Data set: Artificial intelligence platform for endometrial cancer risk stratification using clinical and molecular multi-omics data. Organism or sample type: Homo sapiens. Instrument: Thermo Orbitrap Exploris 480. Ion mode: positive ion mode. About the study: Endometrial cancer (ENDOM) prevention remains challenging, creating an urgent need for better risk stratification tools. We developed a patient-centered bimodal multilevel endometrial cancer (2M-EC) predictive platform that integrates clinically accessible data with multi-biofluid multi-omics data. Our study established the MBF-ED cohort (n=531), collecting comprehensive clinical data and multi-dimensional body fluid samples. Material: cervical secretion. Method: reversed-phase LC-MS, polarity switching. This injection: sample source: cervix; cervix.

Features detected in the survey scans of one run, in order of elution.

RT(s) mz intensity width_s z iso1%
644 172.170 6.2e5 19 - -
644 575.503 5.0e5 5 - -
644 144.138 3.2e6 19 - -
644 102.133 3.0e6 7 - -
644 117.102 2.0e6 16 - -
644 805.555 1.1e6 11 - -
644 830.568 9.7e5 2 - -
645 119.129 1.2e6 5 - -
645 88.116 7.8e5 7 - -
645 131.154 9.8e5 19 - -
647 524.298 1.4e6 7 - -
647 83.086 7.8e5 16 - -
647 520.338 6.5e5 7 - -
647 221.222 3.2e6 7 - -
647 315.080 8.1e5 3 - -
647 350.015 6.1e5 12 - -
648 107.967 2.3e6 3 - -
648 524.371 1.5e6 5 - -
648 603.023 9.8e5 3 - -
649 508.003 2.8e6 7 - -
649 529.985 2.0e6 7 - -
649 551.967 1.4e6 5 - -
649 84.081 2.9e6 15 - -
649 80.050 1.2e6 21 - -
649 256.264 9.5e5 4 - -
649 81.070 7.8e5 18 - -
649 306.852 7.1e5 3 - -
649 172.980 6.0e5 3 - -
650 142.938 1.3e6 6 - -
650 382.440 1.1e6 4 - -
650 254.983 9.1e5 10 - -
650 573.948 8.4e5 6 - -
650 271.973 7.4e5 5 - -
650 428.036 7.2e5 10 - -
651 496.339 2.6e6 7 1 25
651 246.924 7.6e5 5 - -
651 328.926 5.0e5 5 - -
651 138.089 7.7e5 16 - -
651 280.264 7.4e5 8 - -
652 154.120 3.6e6 11 - -
652 228.984 1.2e6 8 - -
652 450.018 4.1e5 8 - -
653 168.136 5.0e5 7 - -
653 126.089 4.5e5 7 - -
653 270.002 3.3e5 14 - -
653 82.065 2.7e5 10 - -
653 620.971 4.7e5 6 - -
653 180.136 2.7e5 7 - -
654 128.953 9.7e5 7 - -
654 156.948 3.7e5 5 - -
654 292.960 2.9e5 5 - -
654 87.092 2.4e5 14 - -
655 268.999 4.0e6 22 - -
655 186.995 3.5e6 19 - -
655 371.997 3.6e5 6 - -
655 388.254 2.4e5 13 - -
656 164.930 7.0e5 9 - -
656 82.537 1.5e6 3 - -
657 206.989 2.8e5 7 - -
658 288.992 6.7e5 8 - -
658 247.004 3.1e6 13 1 16
658 116.986 2.6e6 3 - -
658 79.018 2.4e6 3 - -
658 124.024 2.3e6 17 - -
658 165.051 2.2e6 14 1 10
658 329.007 1.2e6 12 1 19
658 262.015 4.5e5 30 - -
658 165.001 4.3e5 13 - -
658 142.071 3.6e5 13 - -
658 183.061 3.5e5 7 - -
658 411.010 2.5e5 10 - -
658 240.907 2.4e5 7 - -
659 184.082 3.5e6 12 1 10
659 160.045 1.2e6 19 1 15
659 364.978 7.0e5 11 - -
659 203.113 6.9e5 13 - -
659 202.092 4.7e5 9 - -
659 446.981 4.0e5 11 - -
659 123.040 3.9e5 28 - -
659 241.036 3.2e5 8 - -
660 82.537 2.3e6 34 - -
660 322.990 1.7e6 16 1 20
660 282.014 7.2e5 14 1 23
660 319.055 5.6e5 10 - -
660 282.975 4.7e5 10 - -
660 305.157 4.6e5 26 - -
660 222.967 4.5e5 10 - -
660 248.966 4.4e5 8 - -
660 162.005 3.7e5 11 - -
660 183.011 3.6e5 13 - -
660 218.070 3.2e5 9 - -
660 176.059 3.0e5 8 - -
660 342.960 3.0e5 10 - -
660 184.971 2.6e5 11 - -
660 386.973 2.4e5 12 - -
660 300.986 2.4e5 14 - -
660 181.029 3.8e6 11 1 6
660 200.059 3.5e6 11 1 7
660 158.049 3.3e6 11 - -
660 198.989 2.9e6 17 - -
660 70.013 2.8e6 5 - -
660 97.991 2.3e6 13 - -
660 297.991 1.8e6 10 - -
660 304.970 1.3e6 14 - -
660 81.521 9.8e5 17 - -
660 112.978 9.1e5 12 - -
660 317.022 8.9e5 7 - -
660 143.995 8.2e5 17 - -
660 462.959 7.6e5 10 - -
660 330.969 7.3e5 11 - -
660 301.045 6.6e5 9 1 20
660 177.080 6.0e5 11 - -
660 508.990 5.6e5 13 - -
660 414.954 5.4e5 13 - -
660 300.024 5.0e5 16 - -
660 175.064 4.4e5 10 - -
660 222.005 4.3e5 9 - -
660 135.033 4.3e5 19 - -
660 167.048 4.1e5 10 - -
660 316.002 3.8e5 11 - -
660 538.945 3.4e5 10 - -
660 240.987 3.2e5 35 - -
660 173.023 3.2e5 27 - -
660 115.007 3.1e5 11 - -
660 335.033 3.0e5 7 - -
660 440.964 3.0e5 10 - -
660 324.952 2.6e5 8 - -
660 154.005 2.5e5 7 - -
660 160.082 2.5e5 13 - -
660 406.955 2.4e5 10 - -
660 468.976 2.4e5 15 - -
660 130.989 2.3e5 11 - -
660 480.979 2.3e5 9 - -
661 90.526 3.5e6 30 - -
661 420.971 3.3e6 13 1 12
661 190.012 1.7e6 9 - -
661 502.973 1.3e6 11 1 18
661 404.993 1.1e6 11 1 25
661 176.023 1.1e6 31 - -
661 426.987 9.2e5 15 - -
661 99.531 8.7e5 23 - -
661 356.978 8.0e5 13 - -
661 298.953 7.9e5 12 - -
661 192.008 6.3e5 9 - -
661 496.957 5.5e5 8 - -
661 584.977 4.6e5 11 - -
661 456.941 4.3e5 7 - -
661 544.962 4.3e5 11 - -
661 250.061 4.1e5 8 - -
661 233.054 4.0e5 7 - -
661 266.975 4.0e5 15 - -
661 486.996 3.9e5 13 - -
661 83.038 3.7e5 23 - -
661 141.983 3.4e5 10 - -
661 157.046 3.3e5 36 - -
661 282.950 3.2e5 12 - -
661 173.033 2.9e5 4 - -
661 522.968 2.5e5 8 - -
662 155.013 1.0e6 27 - -
662 341.001 5.5e5 13 - -
662 219.091 5.4e5 10 - -
662 155.995 3.7e5 15 - -
662 100.041 3.6e5 9 - -
662 316.963 2.4e5 9 - -
662 260.958 2.4e5 13 - -
662 94.045 2.4e5 13 - -
662 280.954 8.6e5 13 - -
662 248.065 7.8e5 9 - -
662 154.977 6.7e5 13 - -
662 360.958 6.5e5 18 - -
662 356.940 4.8e5 12 - -
662 435.982 3.8e5 21 - -
662 578.960 3.2e5 10 - -
662 102.034 3.2e5 7 - -
662 275.979 3.2e5 19 - -
662 359.995 2.9e5 27 - -
663 199.001 1.4e6 14 - -
663 99.512 1.2e6 9 - -
663 159.970 1.0e6 23 - -
663 176.983 7.8e5 20 - -
663 200.997 6.0e5 11 - -
663 292.948 4.0e5 18 - -
663 315.964 3.8e5 7 - -
663 281.952 3.2e5 9 - -
663 438.943 2.9e5 7 - -
663 91.028 2.7e5 27 - -
664 158.973 9.6e5 27 - -
664 362.957 5.4e5 11 - -
664 139.018 3.9e5 37 - -
664 172.985 3.8e5 18 - -
664 324.987 2.5e5 8 - -
664 100.011 2.5e5 11 - -
664 496.340 8.4e5 3 - -
664 353.978 5.9e5 44 - -
664 220.971 3.1e5 25 - -
665 235.944 3.9e5 13 - -
667 70.013 2.8e6 6 - -
667 180.012 2.4e5 34 - -
668 100.510 4.8e5 23 - -
670 139.035 2.7e5 36 - -
